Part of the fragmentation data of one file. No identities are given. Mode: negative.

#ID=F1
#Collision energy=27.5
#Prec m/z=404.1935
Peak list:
59.013=3
61.987=100

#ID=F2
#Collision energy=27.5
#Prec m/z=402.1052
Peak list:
59.013=46
71.013=34
72.992=57
89.024=30
91.003=100
101.024=20
109.029=42
118.029=36
146.024=96
160.040=21

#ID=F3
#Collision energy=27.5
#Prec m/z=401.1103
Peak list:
59.013=5
71.013=6
73.028=10
85.028=8
103.039=6
108.021=68
109.029=52
152.011=71
153.019=29
401.110=100

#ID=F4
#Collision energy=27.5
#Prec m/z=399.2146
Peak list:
59.013=3
61.987=100
309.208=6

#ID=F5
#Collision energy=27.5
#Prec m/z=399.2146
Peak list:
61.987=100
309.208=7

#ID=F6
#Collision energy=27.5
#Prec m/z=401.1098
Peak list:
87.008=50
89.023=20
164.047=18
179.035=19
179.071=35
209.082=21
265.072=80
325.093=29
341.109=28
401.110=100

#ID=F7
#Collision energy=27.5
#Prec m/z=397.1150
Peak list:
57.033=5
72.992=4
83.013=6
125.024=100
125.060=8
217.051=5
235.062=9
253.072=6
295.083=7
397.115=73

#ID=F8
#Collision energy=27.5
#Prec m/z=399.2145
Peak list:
61.987=100
309.208=11

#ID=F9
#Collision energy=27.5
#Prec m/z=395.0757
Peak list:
59.013=3
61.987=3
255.030=34
256.034=3
283.026=100
284.029=9
298.049=82
299.052=8
313.073=94
314.076=9

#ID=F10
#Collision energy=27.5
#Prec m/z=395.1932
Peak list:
59.013=29
71.013=39
73.028=20
83.013=16
85.028=24
101.023=52
113.024=17
161.045=16
249.135=100
395.193=37

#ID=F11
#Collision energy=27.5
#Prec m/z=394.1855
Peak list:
61.987=100
394.185=5

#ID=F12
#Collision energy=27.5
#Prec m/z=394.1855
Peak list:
61.987=100
394.185=5

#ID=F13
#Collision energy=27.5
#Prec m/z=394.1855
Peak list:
61.987=100
78.958=6
394.186=3

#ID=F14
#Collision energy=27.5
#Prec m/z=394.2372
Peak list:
61.987=24
78.958=100
96.969=4
394.237=25

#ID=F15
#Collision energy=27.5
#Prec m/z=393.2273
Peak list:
59.013=19
61.987=9
141.092=6
181.123=9
219.100=6
293.212=6
311.224=57
333.205=100
334.209=11
365.182=10

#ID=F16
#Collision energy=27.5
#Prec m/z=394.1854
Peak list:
61.987=100
78.958=12
394.185=5

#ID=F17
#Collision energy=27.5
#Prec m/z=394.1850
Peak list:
61.987=100
309.208=4
331.190=2
394.186=5

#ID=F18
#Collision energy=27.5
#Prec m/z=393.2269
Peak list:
59.013=44
113.097=11
129.091=11
197.118=13
211.134=21
219.101=30
233.116=84
293.213=10
311.224=100
393.224=18

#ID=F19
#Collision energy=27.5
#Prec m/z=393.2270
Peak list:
59.013=25
61.987=15
197.118=11
211.134=17
233.116=98
293.213=16
311.224=100
312.227=11
333.207=9
393.226=17

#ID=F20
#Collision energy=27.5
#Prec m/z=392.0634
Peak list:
59.013=7
61.987=100
271.025=22
272.030=2
299.021=39
300.023=4
314.044=47
315.047=5
329.068=63
330.071=7

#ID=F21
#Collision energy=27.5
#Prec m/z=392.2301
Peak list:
59.013=3
61.987=100
78.958=2
111.008=2

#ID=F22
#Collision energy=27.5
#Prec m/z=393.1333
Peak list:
59.013=57
61.987=12
71.012=11
89.024=8
96.959=8
150.055=8
192.030=13
194.046=11
261.134=10
393.133=100

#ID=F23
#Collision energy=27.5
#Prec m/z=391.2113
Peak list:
59.013=100
61.987=38
83.013=17
165.128=20
209.118=81
231.100=50
291.198=95
309.208=91
331.190=18
391.211=17

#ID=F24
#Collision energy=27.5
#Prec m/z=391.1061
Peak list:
69.895=1
93.034=3
96.969=4
111.008=16
111.044=2
173.045=2
191.056=2
199.042=3
217.052=7
391.108=100

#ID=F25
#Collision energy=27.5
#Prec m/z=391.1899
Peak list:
59.013=5
61.987=2
78.958=100
96.969=4
391.190=8

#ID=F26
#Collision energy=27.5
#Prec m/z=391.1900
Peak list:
59.013=2
78.958=100
96.969=28
391.190=11

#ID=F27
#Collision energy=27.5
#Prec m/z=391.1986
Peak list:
59.013=100
71.013=7
85.029=2
89.023=12
101.024=5
113.024=3
119.034=5
179.056=3
331.177=2

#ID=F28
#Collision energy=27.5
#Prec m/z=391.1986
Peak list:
59.013=100
71.013=3
101.024=2
161.045=3
331.177=2

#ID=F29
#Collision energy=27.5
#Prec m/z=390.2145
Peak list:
59.013=8
61.987=100
96.959=12

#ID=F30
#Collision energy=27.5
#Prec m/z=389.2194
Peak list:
59.013=59
71.013=63
73.028=27
83.013=18
85.028=35
89.023=13
101.024=100
113.024=28
161.045=34
389.219=37

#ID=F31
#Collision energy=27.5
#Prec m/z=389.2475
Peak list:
59.013=100
69.900=41
71.013=30
79.956=22
80.964=86
179.107=22
197.118=48
225.007=25
255.233=45
299.045=26

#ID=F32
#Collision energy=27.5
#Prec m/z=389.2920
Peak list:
59.013=100

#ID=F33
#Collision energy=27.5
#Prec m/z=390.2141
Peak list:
59.013=11
61.987=100
79.956=3
96.959=7

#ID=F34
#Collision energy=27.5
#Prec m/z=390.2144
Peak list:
61.987=100

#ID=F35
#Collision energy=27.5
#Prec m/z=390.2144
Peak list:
59.013=13
61.987=100
78.958=3

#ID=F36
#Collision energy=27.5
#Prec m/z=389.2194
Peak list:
59.013=43
71.013=75
73.028=29
83.013=17
85.028=42
89.023=14
101.024=100
113.024=34
161.045=42
389.219=46

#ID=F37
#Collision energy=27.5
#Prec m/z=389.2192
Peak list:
59.013=48
71.013=100
73.028=33
83.013=14
85.028=47
89.023=17
101.023=78
113.024=43
161.045=51
389.219=17

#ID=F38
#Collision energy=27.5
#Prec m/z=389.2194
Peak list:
59.013=48
71.013=96
73.028=37
83.013=15
85.028=49
89.023=17
101.024=99
113.024=44
161.045=55
389.219=100

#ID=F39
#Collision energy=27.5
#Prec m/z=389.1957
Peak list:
59.013=68
97.065=17
151.112=18
165.128=24
181.123=30
209.118=100
245.191=19
289.182=20
307.193=44
389.194=22

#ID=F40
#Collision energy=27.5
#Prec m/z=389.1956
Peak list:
59.013=64
163.113=19
191.144=19
209.118=87
231.100=64
245.191=34
289.182=100
307.192=68
329.174=25
389.195=17

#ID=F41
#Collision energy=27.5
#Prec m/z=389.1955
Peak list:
59.013=35
185.118=10
207.101=40
245.191=21
289.182=72
307.192=64
329.174=100
330.178=11
345.208=15
389.198=21

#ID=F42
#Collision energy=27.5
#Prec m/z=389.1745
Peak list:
78.958=100
96.969=4
389.175=6

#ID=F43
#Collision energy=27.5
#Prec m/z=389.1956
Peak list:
59.013=40
61.987=4
125.024=5
245.191=5
246.087=5
289.182=8
307.192=28
329.174=100
330.178=12
361.152=6

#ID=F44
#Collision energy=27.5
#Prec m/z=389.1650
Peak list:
79.956=15
96.959=100
389.165=45

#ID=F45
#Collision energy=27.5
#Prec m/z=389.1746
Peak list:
78.958=100
96.969=50
389.175=12

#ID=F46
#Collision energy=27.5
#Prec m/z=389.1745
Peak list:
61.987=2
78.958=100
389.175=8

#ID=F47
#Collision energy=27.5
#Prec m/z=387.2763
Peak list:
59.013=100
253.218=9

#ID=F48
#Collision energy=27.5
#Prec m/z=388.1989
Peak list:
61.987=100

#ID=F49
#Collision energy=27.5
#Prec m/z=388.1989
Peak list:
59.013=2
61.987=100
96.959=7

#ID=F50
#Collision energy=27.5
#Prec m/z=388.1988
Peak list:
61.987=100

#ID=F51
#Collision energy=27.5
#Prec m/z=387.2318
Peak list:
55.018=42
59.013=100
63.061=21
71.013=35
85.029=55
101.023=28
103.077=22

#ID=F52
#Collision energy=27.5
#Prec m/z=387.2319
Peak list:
59.013=80
71.013=29
85.029=27
117.034=19
145.028=22
204.116=26
217.160=29
271.208=51
315.198=100
369.245=58

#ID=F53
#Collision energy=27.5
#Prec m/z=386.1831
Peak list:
61.987=100

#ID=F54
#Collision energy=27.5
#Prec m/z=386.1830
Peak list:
59.013=2
61.987=100

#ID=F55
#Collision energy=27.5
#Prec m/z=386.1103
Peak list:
59.013=25
70.032=12
71.013=15
75.008=100
89.023=19
101.023=13
113.024=7
119.034=7
162.055=9
179.056=19

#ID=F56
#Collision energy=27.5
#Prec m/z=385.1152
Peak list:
83.013=3
95.049=5
121.029=3
125.024=33
127.003=4
137.060=6
163.040=3
205.051=13
223.061=100
224.065=7

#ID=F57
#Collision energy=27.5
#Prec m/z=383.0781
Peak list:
59.013=7
121.029=100
181.065=5
191.035=10
225.056=9
295.062=12
311.093=14
313.073=18
339.088=17
383.078=34

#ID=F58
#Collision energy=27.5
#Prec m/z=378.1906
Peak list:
61.987=100
78.958=2
152.995=3
378.191=6

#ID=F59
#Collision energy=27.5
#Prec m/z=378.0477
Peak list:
61.987=100
78.958=15
152.995=23
243.030=6
255.030=20
271.025=42
300.028=82
301.032=9
315.052=99
316.055=9

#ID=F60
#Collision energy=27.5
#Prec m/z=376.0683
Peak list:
59.013=10
61.987=100
218.005=2

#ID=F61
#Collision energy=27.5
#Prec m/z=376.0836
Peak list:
59.013=4
167.037=6
195.032=5
223.028=20
252.006=12
255.018=6
278.010=9
279.018=100
280.021=9
283.013=37

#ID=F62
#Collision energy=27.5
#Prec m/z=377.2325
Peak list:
59.013=19
81.033=11
125.024=10
195.139=18
277.218=14
295.229=100
296.232=11
317.211=50
333.244=11
377.234=99

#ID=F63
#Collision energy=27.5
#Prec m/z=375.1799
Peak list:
59.013=19
71.013=11
217.003=19
220.147=42
221.155=100
222.158=9
236.106=91
237.110=8
293.177=49
375.175=15

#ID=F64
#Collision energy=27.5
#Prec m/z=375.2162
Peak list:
59.013=27
95.049=36
195.139=12
223.134=8
246.124=16
278.114=78
293.213=100
294.217=10
315.195=21
375.215=7

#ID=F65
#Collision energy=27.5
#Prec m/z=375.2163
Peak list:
57.033=4
59.013=22
113.096=16
167.107=3
217.003=3
272.140=3
293.213=76
294.216=8
315.195=100
316.199=11

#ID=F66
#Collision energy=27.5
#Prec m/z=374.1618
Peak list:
59.013=16
109.029=12
153.019=14
211.134=100
217.003=15
221.155=29
236.106=24
293.176=15
347.151=28
374.162=66

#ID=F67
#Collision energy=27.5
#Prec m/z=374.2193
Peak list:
59.013=4
61.987=100
217.003=3

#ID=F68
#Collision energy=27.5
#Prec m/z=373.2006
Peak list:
59.013=12
165.128=24
244.108=5
247.207=13
273.187=6
291.197=100
292.201=11
313.180=14
373.200=17

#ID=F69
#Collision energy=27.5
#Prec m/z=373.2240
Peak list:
59.013=35
71.013=100
73.028=29
83.013=16
85.028=47
99.008=15
101.024=71
113.024=39
161.045=43
373.224=13

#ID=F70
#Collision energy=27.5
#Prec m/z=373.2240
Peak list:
59.013=35
71.013=100
73.028=29
83.013=16
85.028=47
99.008=15
101.024=71
113.024=39
161.045=43
373.224=13

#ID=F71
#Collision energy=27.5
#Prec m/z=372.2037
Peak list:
59.013=8
61.987=100
309.209=5

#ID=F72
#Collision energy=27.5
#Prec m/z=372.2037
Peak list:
61.987=100

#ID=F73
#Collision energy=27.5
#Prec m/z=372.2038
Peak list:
61.987=100

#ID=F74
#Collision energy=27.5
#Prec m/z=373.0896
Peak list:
61.987=100

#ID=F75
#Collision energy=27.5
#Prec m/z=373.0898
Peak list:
61.987=100

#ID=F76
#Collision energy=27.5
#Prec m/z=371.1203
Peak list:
59.013=5
71.013=6
72.992=6
75.008=5
85.028=11
87.008=6
93.033=4
179.056=4
191.019=3
191.056=100

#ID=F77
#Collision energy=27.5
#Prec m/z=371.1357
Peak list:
83.049=5
149.060=17
150.068=36
163.076=7
165.092=29
182.058=12
209.082=100
210.085=7
243.172=5
371.136=26

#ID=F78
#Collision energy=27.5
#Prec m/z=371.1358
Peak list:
81.034=4
123.081=2
125.024=6
125.060=3
165.092=24
209.082=100
210.085=7
341.104=4
356.128=2

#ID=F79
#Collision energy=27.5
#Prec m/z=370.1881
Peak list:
61.987=100
283.207=3
327.197=4

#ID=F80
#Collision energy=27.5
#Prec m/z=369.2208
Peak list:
78.958=100
96.969=34
369.221=17

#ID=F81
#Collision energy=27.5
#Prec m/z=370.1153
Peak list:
59.013=100
61.987=40
70.007=43
71.013=68
89.024=62
101.024=29
148.040=34
164.035=38
179.056=42
191.046=50

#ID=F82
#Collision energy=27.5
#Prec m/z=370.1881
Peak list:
59.013=4
61.987=100
82.005=3
121.029=49
122.032=4
136.015=2
178.027=16
313.072=8
326.063=11

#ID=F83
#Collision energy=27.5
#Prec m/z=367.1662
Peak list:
59.013=12
111.080=8
197.118=31
211.134=4
219.100=5
269.081=7
291.198=6
307.104=4
309.208=18
367.166=100

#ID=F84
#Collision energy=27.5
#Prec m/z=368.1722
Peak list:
59.013=7
61.987=100
71.013=2
149.060=10
150.063=7
199.097=3
207.103=3
353.229=3

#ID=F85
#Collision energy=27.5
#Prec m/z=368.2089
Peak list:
59.013=20
95.049=28
115.075=17
139.076=23
151.112=21
169.087=25
171.102=100
207.103=26
225.113=27
227.129=24

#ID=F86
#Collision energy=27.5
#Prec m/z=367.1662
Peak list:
59.013=12
111.080=8
197.118=31
211.134=4
219.100=5
269.081=7
291.198=6
307.104=4
309.208=18
367.166=100

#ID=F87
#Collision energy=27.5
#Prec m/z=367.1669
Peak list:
59.013=11
209.116=4
219.100=4
253.107=4
291.197=13
307.103=5
309.208=27
331.190=100
332.194=12
367.166=30

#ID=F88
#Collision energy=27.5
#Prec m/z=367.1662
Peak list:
59.013=15
97.029=23
261.111=35
262.119=81
291.198=10
294.109=9
309.208=29
331.190=100
332.194=12
367.167=11

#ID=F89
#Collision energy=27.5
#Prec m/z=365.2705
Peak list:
59.013=6
85.065=3
107.068=1
199.134=1
261.187=1
279.197=17
280.200=2
347.259=7
363.253=1
365.270=100

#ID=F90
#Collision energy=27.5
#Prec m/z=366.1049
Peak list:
59.013=5
61.987=100

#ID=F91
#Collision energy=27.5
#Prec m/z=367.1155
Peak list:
59.013=17
71.013=11
121.029=17
144.045=28
146.024=17
160.040=33
161.045=9
164.035=9
169.040=12
187.051=100

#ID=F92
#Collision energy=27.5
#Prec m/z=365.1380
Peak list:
59.013=44
85.029=6
96.959=8
167.108=19
171.102=19
211.134=10
229.146=9
327.219=100
328.222=10
329.225=9

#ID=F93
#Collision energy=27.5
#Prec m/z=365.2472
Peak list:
59.013=100
71.026=26
91.904=27
120.155=22
304.041=24

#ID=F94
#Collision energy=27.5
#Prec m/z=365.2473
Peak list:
59.013=100
67.024=25
122.152=23
134.085=25
134.856=26
217.064=22
222.747=25
229.235=24

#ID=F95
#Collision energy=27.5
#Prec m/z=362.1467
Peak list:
59.013=100
140.071=79
141.075=4
302.125=2

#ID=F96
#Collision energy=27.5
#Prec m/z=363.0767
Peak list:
59.013=5
71.013=3
79.956=3
80.964=2
96.959=93
122.975=2
241.002=3
363.076=100

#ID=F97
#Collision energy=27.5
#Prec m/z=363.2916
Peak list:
136.052=23
149.060=8
163.076=2
177.092=2
191.108=3
205.124=1
347.260=1
348.268=3
361.277=2
363.291=100

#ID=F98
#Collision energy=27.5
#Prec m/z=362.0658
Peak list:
59.013=3
71.013=2
89.023=3
118.029=16
146.024=100
147.027=4

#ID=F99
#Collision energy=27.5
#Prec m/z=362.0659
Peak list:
59.013=4
71.013=3
89.023=5
118.029=16
146.024=100
147.028=5

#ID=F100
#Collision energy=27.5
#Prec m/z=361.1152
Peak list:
59.013=58
71.013=22
113.024=12
123.008=100
138.032=77
139.040=32
146.024=33
161.045=43
181.050=11
301.094=71

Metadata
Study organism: Macadamia ternifolia
Acquired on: Q Exactive
Title: Reference metabolome of Macadamia ternifolia, several tissues, redundant spectra removed
